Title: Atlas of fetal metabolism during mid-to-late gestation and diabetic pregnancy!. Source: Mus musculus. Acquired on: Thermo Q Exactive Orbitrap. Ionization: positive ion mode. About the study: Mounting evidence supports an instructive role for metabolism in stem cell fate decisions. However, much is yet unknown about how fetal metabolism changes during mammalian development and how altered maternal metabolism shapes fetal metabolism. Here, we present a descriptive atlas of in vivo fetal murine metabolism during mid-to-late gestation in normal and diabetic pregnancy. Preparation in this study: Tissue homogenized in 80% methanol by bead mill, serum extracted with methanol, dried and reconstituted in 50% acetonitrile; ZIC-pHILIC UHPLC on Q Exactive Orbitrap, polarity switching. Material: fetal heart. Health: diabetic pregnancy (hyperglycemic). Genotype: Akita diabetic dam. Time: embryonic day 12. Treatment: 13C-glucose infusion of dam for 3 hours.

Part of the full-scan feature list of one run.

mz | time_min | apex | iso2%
314.7873 | 16.95 | 2.3e4 | -
398.7705 | 16.95 | 2.0e4 | -
438.7882 | 16.95 | 1.4e4 | -
476.7442 | 16.95 | 1.1e4 | -
560.7263 | 16.95 | 1.1e4 | -
624.7248 | 16.95 | 1.1e4 | -
234.8400 | 16.95 | 1.0e4 | -
378.7855 | 16.95 | 1.0e4 | -
316.7853 | 16.95 | 8.9e3 | -
524.7686 | 16.95 | 7.2e3 | -
400.7685 | 16.95 | 6.4e3 | -
402.7823 | 16.95 | 6.2e3 | -
520.6983 | 16.95 | 4.7e3 | -
250.1801 | 16.95 | 4.6e3 | -
240.8864 | 17.01 | 3.0e4 | -
172.9195 | 17.01 | 2.4e4 | -
340.8312 | 17.01 | 1.8e4 | -
320.8368 | 17.01 | 1.5e4 | -
254.8650 | 17.01 | 1.5e4 | -
336.8102 | 17.01 | 9.4e3 | -
438.7527 | 17.01 | 9.4e3 | -
274.8584 | 17.01 | 7.9e3 | -
304.8627 | 17.01 | 7.3e3 | -
242.8848 | 17.01 | 7.0e3 | -
372.7809 | 17.01 | 6.5e3 | -
440.7865 | 17.01 | 5.5e3 | -
222.9657 | 17.01 | 5.2e3 | -
252.8410 | 17.01 | 5.1e3 | -
376.8029 | 17.01 | 4.9e3 | -
250.8434 | 17.07 | 2.5e4 | -
316.8151 | 17.07 | 2.3e4 | -
212.1309 | 17.07 | 2.1e4 | -
174.8961 | 17.07 | 1.2e4 | -
332.7888 | 17.07 | 1.1e4 | -
356.8069 | 17.07 | 1.0e4 | -
212.8520 | 17.07 | 9.5e3 | -
216.9094 | 17.07 | 7.9e3 | -
516.8433 | 17.07 | 7.8e3 | -
212.9119 | 17.07 | 6.5e3 | -
234.8339 | 17.07 | 5.9e3 | -
332.8420 | 17.07 | 5.8e3 | -
262.2377 | 17.07 | 4.4e3 | -
119.0858 | 17.07 | 4.3e3 | -
198.8987 | 17.07 | 4.1e3 | -
194.8771 | 17.13 | 3.6e4 | -
238.8911 | 17.13 | 2.1e4 | -
152.9203 | 17.13 | 1.2e4 | -
258.8843 | 17.13 | 1.1e4 | -
422.7785 | 17.13 | 9.5e3 | -
282.8808 | 17.13 | 7.5e3 | -
235.9033 | 17.13 | 7.3e3 | -
344.8547 | 17.13 | 6.7e3 | -
250.8974 | 17.13 | 6.4e3 | -
318.8140 | 17.13 | 6.0e3 | -
274.8262 | 17.13 | 5.4e3 | -
371.9897 | 17.13 | 5.2e3 | -
157.9797 | 17.13 | 4.9e3 | -
101.0715 | 17.13 | 4.6e3 | -
234.8698 | 17.19 | 4.5e4 | -
300.8413 | 17.19 | 2.8e4 | -
153.9579 | 17.19 | 2.4e4 | -
196.8784 | 17.19 | 1.5e4 | -
137.9804 | 17.19 | 1.2e4 | -
200.9354 | 17.19 | 9.4e3 | -
406.8039 | 17.19 | 8.0e3 | -
316.8684 | 17.19 | 7.6e3 | -
218.8600 | 17.19 | 6.5e3 | -
258.8525 | 17.19 | 5.4e3 | -
156.9456 | 17.25 | 2.8e4 | -
222.9173 | 17.25 | 2.1e4 | -
234.9229 | 17.25 | 1.4e4 | -
112.9316 | 17.25 | 1.1e4 | -
211.9572 | 17.25 | 1.1e4 | -
394.8461 | 17.25 | 9.7e3 | -
152.9239 | 17.25 | 9.0e3 | -
500.8697 | 17.25 | 8.7e3 | -
133.0973 | 17.25 | 8.1e3 | -
266.9071 | 17.25 | 8.1e3 | -
212.9410 | 17.25 | 8.0e3 | -
278.9122 | 17.25 | 7.6e3 | -
244.9252 | 17.25 | 7.4e3 | -
218.1029 | 17.25 | 6.6e3 | -
300.8948 | 17.25 | 5.9e3 | -
312.0255 | 17.25 | 5.8e3 | -
242.8783 | 17.25 | 5.7e3 | -
390.8300 | 17.25 | 5.7e3 | -
377.9971 | 17.25 | 4.7e3 | -
224.1285 | 17.25 | 4.3e3 | -
302.8400 | 17.25 | 4.2e3 | -
220.8972 | 17.25 | 4.1e3 | -
178.9031 | 17.31 | 5.0e4 | -
209.0690 | 17.31 | 4.0e4 | -
284.8672 | 17.31 | 2.8e4 | -
219.9296 | 17.31 | 2.0e4 | -
180.9042 | 17.31 | 1.9e4 | -
158.9222 | 17.31 | 1.8e4 | -
202.9180 | 17.31 | 1.8e4 | -
289.9340 | 17.31 | 1.3e4 | -
136.9464 | 17.31 | 1.3e4 | -
142.0266 | 17.31 | 1.2e4 | -
